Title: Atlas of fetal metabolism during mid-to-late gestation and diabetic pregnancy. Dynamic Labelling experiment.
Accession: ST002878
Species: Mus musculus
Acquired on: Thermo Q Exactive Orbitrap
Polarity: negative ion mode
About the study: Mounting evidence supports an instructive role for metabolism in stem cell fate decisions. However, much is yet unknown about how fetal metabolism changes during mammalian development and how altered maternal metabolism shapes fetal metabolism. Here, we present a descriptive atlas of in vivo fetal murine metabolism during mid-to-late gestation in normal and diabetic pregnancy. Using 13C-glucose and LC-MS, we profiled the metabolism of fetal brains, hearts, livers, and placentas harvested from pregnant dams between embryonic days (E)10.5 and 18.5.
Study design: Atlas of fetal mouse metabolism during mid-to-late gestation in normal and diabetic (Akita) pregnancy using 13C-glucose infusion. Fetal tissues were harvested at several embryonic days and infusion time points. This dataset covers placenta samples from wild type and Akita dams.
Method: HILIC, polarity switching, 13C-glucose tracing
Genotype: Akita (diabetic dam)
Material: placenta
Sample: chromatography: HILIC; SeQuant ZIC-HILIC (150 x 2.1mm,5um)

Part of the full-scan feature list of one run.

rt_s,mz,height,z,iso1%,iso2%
817,362.1467,2.8e4,-,-,-
817,357.0157,2.4e4,-,-,-
817,257.0857,2.0e4,-,-,-
817,337.0260,1.9e4,-,-,-
817,244.0777,1.8e4,-,-,-
817,367.0208,1.6e4,-,-,-
817,516.9868,1.4e4,-,-,-
817,182.9873,1.3e4,-,-,-
817,350.0420,1.3e4,-,-,-
817,110.0709,1.3e4,-,-,-
817,253.0850,1.1e4,-,-,-
817,117.0655,1.0e4,-,-,-
820,173.0950,4.0e4,-,-,-
820,422.9873,1.9e4,-,-,-
820,71.0124,1.2e4,-,-,-
824,235.1203,4.8e4,-,-,-
824,184.9662,2.3e4,-,-,-
824,209.0895,1.9e4,-,-,-
824,221.1536,1.8e4,-,-,-
824,222.9258,1.3e4,-,-,-
824,122.0314,1.0e4,-,-,-
827,198.9530,6.0e4,-,-,-
827,197.9566,1.6e4,-,-,-
827,221.0808,1.1e4,-,-,-
831,144.9740,3.2e4,-,-,-
831,416.8409,1.8e4,-,-,-
831,143.0336,1.4e4,-,-,-
831,282.9099,1.3e4,-,-,-
831,167.0525,1.1e4,-,-,-
834,260.9281,2.3e4,-,-,-
834,234.9321,1.8e4,-,-,-
834,253.9052,1.2e4,-,-,-
837,158.9426,1.6e4,-,-,-
837,440.8585,1.2e4,-,-,-
837,393.9553,1.1e4,-,-,-
837,153.0656,9.0e3,-,-,-
837,231.0051,9.0e3,-,-,-
840,286.0593,5.5e4,-,-,-
840,145.0605,2.4e4,-,-,-
840,132.0288,1.4e4,-,-,-
840,426.8578,1.0e4,-,-,-
840,307.9942,8.4e3,-,-,-
844,135.9437,1.2e5,-,-,-
844,137.9391,4.4e4,-,-,-
844,268.9235,4.2e4,-,-,-
844,225.0883,1.2e4,-,-,-
844,115.0287,1.1e4,-,-,-
847,312.9131,3.5e4,-,-,-
847,196.9276,1.1e4,-,-,-
847,262.9185,1.0e4,-,-,-
847,168.0805,9.9e3,-,-,-
847,149.0536,8.5e3,-,-,-
850,334.8949,7.9e4,-,-,-
850,156.9538,3.9e4,-,-,-
850,460.8453,1.9e4,-,-,-
850,343.8951,1.8e4,-,-,-
850,109.9406,1.4e4,-,-,-
850,297.9162,1.3e4,-,-,-
854,294.9024,8.1e4,-,-,-
854,304.8999,1.0e4,-,-,-
854,241.0833,9.3e3,-,-,-
854,540.7986,9.1e3,-,-,-
854,123.0437,8.9e3,-,-,-
857,310.8766,5.1e4,-,-,-
857,400.8667,3.4e4,-,-,-
857,224.0818,1.2e4,-,-,-
857,198.9353,1.2e4,-,-,-
857,216.9207,9.2e3,-,-,-
860,124.0059,1.6e5,-,-,-
863,244.1656,3.2e4,-,-,-
863,201.0870,1.3e4,-,-,-
863,264.1596,8.6e3,-,-,-
867,359.8904,1.2e4,-,-,-
867,117.0656,9.9e3,-,-,-
867,200.1724,9.4e3,-,-,-
867,326.8504,8.8e3,-,-,-
870,209.1007,4.6e4,-,-,-
870,249.0934,1.6e4,-,-,-
870,264.9074,1.4e4,-,-,-
870,272.0178,1.3e4,-,-,-
870,128.0702,1.3e4,-,-,-
870,158.0710,9.4e3,-,-,-
873,417.9739,2.2e4,-,-,-
873,170.0921,1.8e4,-,-,-
873,483.9453,1.6e4,-,-,-
873,192.0738,1.5e4,-,-,-
873,385.8594,1.5e4,-,-,-
873,227.1642,1.0e4,-,-,-
873,137.0454,9.5e3,-,-,-
873,294.8875,9.2e3,-,-,-
877,321.0103,1.8e4,-,-,-
877,293.8977,1.4e4,-,-,-
877,260.1283,8.8e3,-,-,-
880,144.0651,7.8e3,-,-,-
880,200.9561,7.4e3,-,-,-
883,350.8689,2.8e4,-,-,-
887,520.8078,2.1e4,-,-,-
887,110.0709,9.7e3,-,-,-
890,230.1035,8.2e3,-,-,-
894,430.8173,1.4e4,-,-,-
894,153.0654,1.0e4,-,-,-
894,158.0458,9.7e3,-,-,-
897,542.7902,1.6e4,-,-,-
897,293.8902,1.4e4,-,-,-
897,321.8941,1.2e4,-,-,-
897,274.9242,9.4e3,-,-,-
897,458.8060,8.9e3,-,-,-
897,122.0314,8.4e3,-,-,-
900,135.0801,9.3e3,-,-,-
900,222.9256,8.8e3,-,-,-
903,350.8594,1.6e4,-,-,-
903,281.9017,1.2e4,-,-,-
910,162.9590,1.8e5,-,-,-
913,492.7916,1.1e4,-,-,-
917,286.9111,5.2e4,-,-,-
917,288.9081,2.2e4,-,-,-
917,172.9913,1.0e4,-,-,-
917,209.9329,9.1e3,-,-,-
917,96.9959,9.0e3,-,-,-
920,210.9304,3.6e4,-,-,-
923,208.9334,8.1e4,-,-,-
923,225.0883,9.3e3,-,-,-
927,259.9198,1.6e4,-,-,-
927,231.0051,9.8e3,-,-,-
927,218.0671,9.4e3,-,-,-
930,141.0542,1.1e4,-,-,-
933,184.9366,1.2e4,-,-,-
933,177.0907,1.2e4,-,-,-
933,71.0124,1.0e4,-,-,-
933,166.0456,1.0e4,-,-,-
937,313.9299,1.3e4,-,-,-
937,142.0859,9.8e3,-,-,-
940,437.8254,1.9e4,-,-,-
940,226.0722,1.1e4,-,-,-
940,153.0907,1.1e4,-,-,-
940,442.8318,9.8e3,-,-,-
943,208.0966,1.4e4,-,-,-
943,398.8712,1.4e4,-,-,-
943,162.0771,1.0e4,-,-,-
947,276.9428,9.5e3,-,-,-
950,174.0771,1.0e4,-,-,-
950,112.0025,9.9e3,-,-,-
950,229.0713,8.9e3,-,-,-
953,99.0074,1.1e4,-,-,-
953,207.0875,9.8e3,-,-,-
957,230.1036,9.7e3,-,-,-
960,321.8942,1.2e4,-,-,-
960,139.0134,1.1e4,-,-,-
960,166.0457,1.1e4,-,-,-
960,192.0218,9.9e3,-,-,-
960,430.8585,8.9e3,-,-,-
960,125.0230,8.5e3,-,-,-
963,436.8683,1.3e4,-,-,-
963,354.9203,1.1e4,-,-,-
963,196.0614,1.1e4,-,-,-
963,381.2017,1.1e4,-,-,-
963,343.0621,1.1e4,-,-,-
963,438.8238,1.0e4,-,-,-
963,386.1806,8.8e3,-,-,-
967,526.8463,1.2e4,-,-,-
967,160.0614,1.0e4,-,-,-
970,141.0542,1.2e4,-,-,-
970,412.8611,1.2e4,-,-,-
970,644.8160,1.1e4,-,-,-
970,110.0709,8.8e3,-,-,-
973,536.7830,1.2e4,-,-,-
976,158.9427,1.1e4,-,-,-
980,135.0379,1.0e4,-,-,-
983,90.0263,9.6e3,-,-,-
987,207.0875,9.5e3,-,-,-
990,248.0786,1.4e4,-,-,-
990,176.0816,1.2e4,-,-,-
990,418.8583,1.0e4,-,-,-
990,142.0859,9.7e3,-,-,-
990,244.0830,9.2e3,-,-,-
993,240.0878,1.0e4,-,-,-
993,281.1497,9.5e3,-,-,-
997,482.8235,1.3e4,-,-,-
997,492.7915,1.2e4,-,-,-
997,176.0564,1.0e4,-,-,-
997,117.0655,9.6e3,-,-,-
997,662.8260,9.4e3,-,-,-
997,216.9329,8.7e3,-,-,-
1000,122.0345,1.2e5,-,-,-
1000,342.8717,1.4e4,-,-,-
1000,343.8950,1.1e4,-,-,-
1000,230.0671,1.1e4,-,-,-
1000,84.0270,1.0e4,-,-,-
1000,213.0881,9.1e3,-,-,-
1003,476.8175,3.3e4,-,-,-
1003,416.8527,2.0e4,-,-,-
1003,338.8632,1.4e4,-,-,-
1003,183.1013,1.3e4,-,-,-
1006,120.9950,1.3e4,-,-,-
1006,117.0542,1.0e4,-,-,-
1006,540.7978,9.8e3,-,-,-
1010,262.1439,1.0e4,-,-,-
1010,112.0025,1.0e4,-,-,-
1010,188.0923,8.9e3,-,-,-
1013,281.1496,1.2e4,-,-,-
1013,143.0337,1.0e4,-,-,-
1016,377.8407,1.3e4,-,-,-
1016,174.9658,1.1e4,-,-,-
1020,160.0614,9.9e3,-,-,-
1023,200.9561,1.3e4,-,-,-
1023,118.9501,9.4e3,-,-,-
1026,125.0957,9.7e3,-,-,-
1030,226.0722,1.2e4,-,-,-
1030,205.1585,1.1e4,-,-,-
1030,130.0495,1.1e4,-,-,-
1030,194.0558,1.0e4,-,-,-
1030,230.1035,9.8e3,-,-,-
1030,84.0270,9.7e3,-,-,-
1030,244.0829,9.3e3,-,-,-
1033,156.9069,2.9e4,-,-,-
1043,397.8364,1.3e4,-,-,-
1043,162.0771,1.2e4,-,-,-
1046,288.9080,2.1e4,-,-,-
1046,498.7989,1.6e4,-,-,-
1046,394.8585,1.2e4,-,-,-
1050,208.9334,8.9e4,-,-,-
1050,210.9303,3.9e4,-,-,-
1050,377.8583,1.8e4,-,-,-
1053,286.9110,4.6e4,-,-,-
1053,412.8611,1.3e4,-,-,-
1053,103.0386,1.2e4,-,-,-
1056,350.8593,1.4e4,-,-,-
1056,382.8635,1.2e4,-,-,-
1056,183.1013,1.1e4,-,-,-
1060,454.8361,1.8e4,-,-,-
1060,142.0495,1.3e4,-,-,-
1060,156.1015,1.3e4,-,-,-
1060,458.8507,1.2e4,-,-,-
1060,168.0765,1.1e4,-,-,-
1060,118.9254,1.1e4,-,-,-
1060,255.0989,9.8e3,-,-,-
1063,393.8613,2.5e4,-,-,-
1063,185.1169,1.7e4,-,-,-
1063,140.0339,1.2e4,-,-,-
1063,136.9350,1.1e4,-,-,-
1066,436.8253,6.1e4,-,-,-
1066,652.7579,1.6e4,-,-,-
1066,398.8390,1.2e4,-,-,-
1069,200.9561,1.2e4,-,-,-
1073,414.8436,9.1e4,-,-,-
1073,312.1711,2.8e4,-,-,-
1073,97.0280,1.3e4,-,-,-
1073,547.9532,1.2e4,-,-,-
1073,167.0525,1.1e4,-,-,-
1073,219.9387,9.8e3,-,-,-
1076,188.0340,4.7e4,-,-,-
1076,326.1866,2.8e4,-,-,-
1076,192.0218,2.1e4,-,-,-
1076,343.0621,1.8e4,-,-,-
1076,312.9023,1.1e4,-,-,-
1079,339.1985,3.2e4,-,-,-
1079,288.0695,1.1e4,-,-,-
1082,291.1990,1.5e4,-,-,-
1082,124.9899,1.5e4,-,-,-
1082,160.0614,1.1e4,-,-,-
1086,153.0655,9.4e4,-,-,-
1086,99.0073,1.2e4,-,-,-
1086,548.8276,1.1e4,-,-,-
1086,94.9947,1.1e4,-,-,-
1089,452.7993,1.8e4,-,-,-
1089,230.0672,1.3e4,-,-,-
1089,71.0124,1.2e4,-,-,-
1089,241.0833,1.1e4,-,-,-
1092,199.0057,2.4e4,-,-,-
1092,436.8682,1.4e4,-,-,-
1092,221.0669,1.3e4,-,-,-
1092,588.8512,1.1e4,-,-,-
1096,76.9866,1.4e4,-,-,-
1096,259.9197,1.3e4,-,-,-
1096,146.0538,1.3e4,-,-,-
1096,467.8668,1.1e4,-,-,-
1099,191.0184,1.5e5,-,-,-
1099,430.8171,1.9e4,-,-,-
1102,518.8165,1.7e4,-,-,-
1102,108.0382,1.3e4,-,-,-
1102,128.0703,1.2e4,-,-,-
1102,174.9608,1.2e4,-,-,-
1105,415.8435,2.0e4,-,-,-
1105,409.8969,1.6e4,-,-,-
1105,350.8591,1.4e4,-,-,-
1105,394.8584,1.4e4,-,-,-
1105,117.0542,1.2e4,-,-,-
1105,118.0033,1.2e4,-,-,-
1109,277.1833,1.7e4,-,-,-
1109,143.0339,1.5e4,-,-,-
1112,253.0847,1.2e4,-,-,-
1112,418.8582,1.2e4,-,-,-
1112,149.0594,1.1e4,-,-,-
1115,144.0441,3.8e4,-,-,-
1115,297.1519,3.6e4,-,-,-
1115,496.8347,2.3e4,-,-,-
1118,507.9607,1.3e4,-,-,-
1122,392.8620,9.5e4,-,-,-
1122,447.9945,1.3e4,-,-,-
1122,206.0671,1.1e4,-,-,-
1125,255.9176,2.7e4,-,-,-
1125,118.0495,1.1e4,-,-,-
1128,336.8667,1.2e5,1,21,-
1128,392.8334,2.4e4,-,-,-
1128,123.0379,1.1e4,-,-,-
1131,374.8510,1.9e4,-,-,-
1131,120.9950,1.4e4,-,-,-
1135,498.7993,1.4e4,-,-,-
1138,214.9379,1.0e4,-,-,-
1141,332.8953,4.6e4,-,-,-
1141,248.0785,1.4e4,-,-,-
1141,377.8407,1.4e4,-,-,-
1141,212.0566,1.3e4,-,-,-
1141,156.1015,1.2e4,-,-,-
1144,366.8498,1.6e4,-,-,-
1151,109.9406,1.8e4,-,-,-
1151,181.0605,1.2e4,-,-,-
1151,103.0386,1.1e4,-,-,-
1154,436.8683,1.5e4,-,-,-
1154,547.9533,1.4e4,-,-,-
1157,199.1326,1.2e4,-,-,-
1161,165.0292,1.5e4,-,-,-
1161,80.0104,1.2e4,-,-,-
1164,354.8771,9.0e4,-,-,-
1164,174.0296,1.3e4,-,-,-
1164,276.9255,1.2e4,-,-,-
1167,652.7584,1.5e4,-,-,-
1170,169.0605,1.1e4,-,-,-
1174,210.9304,2.6e4,-,-,-
1174,183.1013,1.1e4,-,-,-
1177,118.0076,2.1e5,-,-,-
1177,208.9334,6.1e4,-,-,-
1177,241.0832,1.4e4,-,-,-
1177,342.8716,1.3e4,-,-,-
1177,567.8382,1.2e4,-,-,-
1177,146.0539,1.2e4,-,-,-
1177,220.9475,1.1e4,-,-,-
1180,136.9477,3.4e4,-,-,-
1180,230.1035,1.6e4,-,-,-
1183,156.9552,2.3e4,-,-,-
1183,141.0543,1.3e4,-,-,-
1183,548.8281,1.2e4,-,-,-
1187,253.0845,1.3e4,-,-,-
1187,145.0393,1.2e4,-,-,-
1190,286.9110,2.4e4,-,-,-
1190,385.8595,1.5e4,-,-,-
1193,246.0987,1.2e4,-,-,-
1197,492.8336,2.5e4,-,-,-
1197,200.9561,1.5e4,-,-,-
1200,254.9303,2.7e4,-,-,-
1200,94.0397,1.2e4,-,-,-
1200,161.0343,1.2e4,-,-,-
1203,137.0706,1.4e4,-,-,-
1203,498.7987,1.3e4,-,-,-
1203,338.8635,1.3e4,-,-,-
1203,198.9987,1.2e4,-,-,-
1203,199.1327,1.0e4,-,-,-
1206,432.8542,1.9e4,-,-,-
1206,240.0878,1.3e4,-,-,-
1216,256.9148,1.9e4,-,-,-
1219,252.9436,3.5e4,-,-,-
1219,452.7993,1.5e4,-,-,-
1219,96.0440,1.3e4,-,-,-
1223,330.8585,2.5e4,-,-,-
1226,630.7763,3.0e4,-,-,-
1226,156.9552,2.4e4,-,-,-
1226,173.9685,2.3e4,-,-,-
1226,200.0928,1.5e4,-,-,-
1229,392.8744,2.0e4,-,-,-
1229,332.9076,2.0e4,-,-,-
1229,276.9429,1.5e4,-,-,-
1229,436.8678,1.4e4,-,-,-
1232,88.9866,2.1e4,-,-,-
1232,470.8513,2.1e4,-,-,-
1232,270.8925,1.9e4,-,-,-
1232,352.8405,1.8e4,-,-,-
1232,169.0505,1.7e4,-,-,-
1232,277.1833,1.6e4,-,-,-
1232,355.8766,1.5e4,-,-,-
1232,125.0594,1.3e4,-,-,-
1232,122.0426,1.3e4,-,-,-
1235,388.8905,1.1e5,-,-,-
1235,310.9134,6.4e4,-,-,-
1235,330.9203,6.0e4,-,-,-
1235,448.8694,4.7e4,-,-,-
1235,108.0382,1.6e4,-,-,-
1235,390.8872,1.5e4,-,-,-
1235,96.0189,1.4e4,-,-,-
1235,201.0403,1.3e4,-,-,-
1235,273.8820,1.2e4,-,-,-
1239,484.8777,2.1e5,-,-,-
1239,408.8971,1.6e5,-,-,-
1239,329.9233,9.0e4,-,-,-
1239,466.8672,4.3e4,-,-,-
1239,486.8745,4.2e4,-,-,-
1239,164.0814,2.6e4,-,-,-
1239,644.8158,1.9e4,-,-,-
1242,315.8841,4.3e4,-,-,-
1242,562.8546,3.2e4,-,-,-
1242,662.8265,1.8e4,-,-,-
